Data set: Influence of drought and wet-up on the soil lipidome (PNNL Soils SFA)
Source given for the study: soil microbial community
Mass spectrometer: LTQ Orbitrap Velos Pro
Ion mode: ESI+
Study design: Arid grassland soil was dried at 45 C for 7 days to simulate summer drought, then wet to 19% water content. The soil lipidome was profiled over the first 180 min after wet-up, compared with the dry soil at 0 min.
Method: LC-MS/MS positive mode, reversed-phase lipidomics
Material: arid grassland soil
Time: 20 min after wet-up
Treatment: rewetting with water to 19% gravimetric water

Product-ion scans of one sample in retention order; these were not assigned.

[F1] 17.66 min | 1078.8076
526.5164=3
591.3701=2
609.5822=25
627.4986=100
628.3065=4
641.6467=3
655.2294=3
947.8871=5
1043.0115=5
1047.1343=3
1060.3490=7
1061.0112=43
1061.9661=7
1070.0051=2

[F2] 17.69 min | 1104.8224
542.4539=2
591.4339=4
609.5556=29
623.5068=2
627.4735=100
628.2993=3
641.6399=6
664.6140=2
754.6875=3
764.4979=4
792.7523=2
826.5320=3
849.1366=3
904.8066=2
944.9963=4
956.0243=3
973.8942=8
1002.9962=3
1010.6386=2
1029.2006=3
1036.7844=2
1044.7871=2
1046.9417=33
1059.0062=2
1061.0160=4
1068.8018=9
1076.9857=6
1086.9156=54

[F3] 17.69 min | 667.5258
155.0236=6
211.1915=11
249.2994=2
269.2962=35
285.2981=13
299.2383=3
303.2804=13
322.3417=3
323.2902=4
337.3113=4
351.3494=17
355.3687=2
365.3716=5
369.4311=8
379.3949=19
383.4531=2
384.4117=4
397.4099=9
401.3698=4
402.4532=3
403.4565=3
410.4198=2
439.3389=10
457.3588=9
495.5521=27
512.9821=6
592.8544=2
593.5954=37
630.7031=5
631.6924=11
632.6889=4
648.7359=49
649.6988=100
650.7449=3

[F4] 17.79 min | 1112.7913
101.9858=6
107.0602=6
113.1470=6
120.0795=7
188.9152=6
212.7681=6
262.7883=8
303.1064=6
382.8336=7
507.9272=7
521.4295=11
553.5963=8
588.4874=10
606.5171=25
616.1133=6
664.4639=7
722.6167=8
922.3913=8
1112.7902=100

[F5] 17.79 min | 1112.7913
592.5403=7
625.5338=6
629.5056=10
643.4771=61
647.4747=17
657.5178=7
661.4782=100
675.5344=18
679.6329=2
929.8058=4
947.9032=7
1094.9203=27

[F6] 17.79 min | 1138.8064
592.5206=7
625.4531=7
643.4813=54
657.4808=8
661.4991=100
675.6111=15
679.5573=2
955.8242=3
973.9087=4
1120.9326=28

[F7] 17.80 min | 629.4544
139.0634=3
149.0879=5
151.0491=5
167.0485=4
195.0658=100
361.3175=3
387.3438=4
434.4469=20
517.4494=2
530.3152=2
531.6035=4
543.4672=25
545.2941=2
561.4622=2
571.5897=2
573.4280=9
583.6020=3
592.6860=10
593.6182=11
597.6633=2
601.5830=7
610.8143=14
611.5254=87
612.4700=4

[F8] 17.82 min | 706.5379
184.0199=100
429.4227=3
550.6465=2
551.6384=3
565.6025=18
670.7263=4
687.7590=12
688.8528=31
689.6284=70

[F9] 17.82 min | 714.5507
95.0853=4
97.8915=2
102.9685=2
104.1067=39
106.0570=2
109.1002=4
122.0601=3
123.1171=5
135.1170=3
166.0629=7
168.0784=10
184.0731=100
207.9205=3
254.7288=2
267.8264=3
302.2838=9
303.2867=9
313.6938=2
348.2901=6
349.2910=8
411.1783=3
452.3142=7
490.3247=3
502.9423=2
537.4864=19
554.4938=4
555.4954=33
559.4716=5
572.5049=3
573.5046=53
648.6131=3
660.5877=5
678.5993=14
695.6382=6
696.6196=15

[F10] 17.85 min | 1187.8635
279.3252=5
379.4351=7
436.4351=6
523.5289=6
533.6684=12
575.2989=23
610.6196=13
669.5726=15
727.2449=15
757.5004=15
760.7384=14
766.8577=12
791.5668=7
827.7667=13
869.9019=6
873.8792=5
908.1945=10
917.7104=5
933.0065=17
968.1149=23
995.8164=14
1024.1432=10
1048.8578=11
1085.2693=13
1089.0254=7
1111.6029=12
1118.4563=12
1119.8142=21
1121.7104=13
1129.9109=12
1141.8085=11
1144.2958=17
1151.8905=13
1169.7191=88
1170.5046=100
1171.2301=8

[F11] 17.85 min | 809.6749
95.0855=4
142.9610=4
149.0083=4
184.0729=100
185.0763=24
186.0779=21
255.2313=9
256.2346=4
283.0540=4
305.8078=4
419.1054=5
472.8130=4
499.3311=4
569.3775=4
698.1789=5
743.5402=5

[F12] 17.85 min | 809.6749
184.0630=8
186.1137=2
267.1595=3
309.3219=3
335.2894=3
346.2752=5
349.3743=3
374.3357=3
377.3829=3
386.4116=3
410.3860=2
414.3600=3
443.4338=3
471.5558=4
527.6259=3
534.3406=3
550.5212=3
560.4763=3
614.5374=3
630.6085=3
668.0259=3
696.7457=89
697.4670=5
707.6387=6
728.6746=32
748.7086=3
749.6773=3
751.7345=5
755.6092=3
765.7775=3
773.6880=13
774.5712=4
777.6192=7
790.7209=3
791.7801=100
792.8644=3

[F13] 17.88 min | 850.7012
494.1033=3
548.4907=2
552.6597=2
571.2971=3
610.4408=3
686.6061=2
688.6889=3
690.8513=4
696.8343=6
705.5369=3
708.7202=3
726.5055=3
774.8033=2
790.7548=4
792.7299=5
804.8013=3
806.6218=2
814.7830=11
815.7156=5
818.7116=4
822.8065=4
832.1156=7
832.7598=100
833.7263=11

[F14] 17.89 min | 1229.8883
430.3822=7
445.4263=5
454.5044=4
493.4334=5
579.1473=7
591.2338=8
630.3605=5
651.8519=5
657.7126=4
700.6710=5
729.5995=11
742.1744=7
761.8232=16
787.7124=6
815.7073=4
819.6077=7
835.7261=5
881.9043=5
895.6959=6
943.9512=6
979.8664=5
1007.9936=9
1011.8613=4
1013.8292=7
1084.6421=12
1104.5800=7
1112.9712=8
1131.2363=6
1153.8213=5
1173.6101=6
1186.0315=10
1193.9630=9
1198.1725=9
1207.5858=6
1212.0438=100
1212.9690=10

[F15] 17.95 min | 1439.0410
1263.2214=88
1264.2101=100
1265.2065=19

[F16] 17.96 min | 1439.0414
1263.2487=100
1264.2079=45

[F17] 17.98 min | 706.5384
184.0131=100
429.4776=2
687.7021=4
688.8715=15
689.6082=30

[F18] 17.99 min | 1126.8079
625.5012=3
643.4323=26
657.5700=3
661.4609=100
662.1089=3
675.5132=4
689.5698=3
961.8707=5
1082.8833=3
1108.9532=22

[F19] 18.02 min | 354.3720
241.1216=2
242.2673=3
297.2129=11
298.1794=53
336.3774=5
345.1394=1
354.3681=100

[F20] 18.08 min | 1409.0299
1233.1388=100
1234.1382=52

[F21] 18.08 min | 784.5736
184.0400=100
185.0271=26
186.0238=10
766.7805=8

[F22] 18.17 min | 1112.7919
592.4957=4
625.4206=6
643.4606=43
661.4622=100
947.8954=3
1094.3781=3
1095.0219=18

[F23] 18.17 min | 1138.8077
592.4547=6
625.4573=5
643.4803=51
657.5119=4
661.5062=100
675.5530=6
679.4963=2
955.8533=3
973.9458=4
1121.0251=20

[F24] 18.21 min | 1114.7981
592.4653=4
593.6422=4
625.6774=3
626.6248=10
627.6096=4
643.4957=22
644.5215=49
645.5101=39
649.5973=5
661.6014=49
662.5469=100
663.5387=77
767.8513=4
786.6290=4
804.7734=3
949.9742=7
976.7776=2
983.9957=5
1002.0164=7
1045.9052=3
1046.9797=6
1071.1139=2
1079.0984=3
1082.9836=2
1096.9701=59
1097.6101=4

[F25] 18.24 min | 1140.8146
593.5043=5
594.4153=4
625.5051=5
626.5257=11
627.4852=5
643.4790=33
644.4976=54
645.4314=42
658.5067=6
661.5268=49
662.4763=100
663.4282=66
664.5042=2
675.5746=6
676.4685=6
677.4326=7
679.4199=3
680.5549=2
940.8726=2
957.9156=3
975.8234=9
1105.0961=5
1108.6483=3
1122.9485=55

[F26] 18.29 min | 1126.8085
592.5106=5
625.4865=8
643.4788=52
657.5248=11
661.5098=100
675.5816=19
679.3579=4
943.8691=3
961.9709=5
1108.9746=33

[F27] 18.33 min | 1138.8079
592.4650=5
625.4220=4
643.4940=53
647.5531=3
657.5548=2
661.4860=100
662.2614=3
675.5660=4
955.8398=2
974.0416=3
1121.0747=26

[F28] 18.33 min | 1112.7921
592.5104=5
625.5595=5
643.4457=48
661.4780=100
947.8254=4
1095.0099=24

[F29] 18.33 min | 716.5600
184.0526=52
554.6204=8
561.6092=100
574.6872=2
575.6345=5
680.7736=4
697.7435=10
698.7303=34

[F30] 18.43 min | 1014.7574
624.6962=100
720.7288=10
738.7868=4
756.7415=8
770.7513=4
882.8702=18
898.8434=3
910.9337=2
916.8089=4
924.8931=2
978.9139=10
996.8812=11
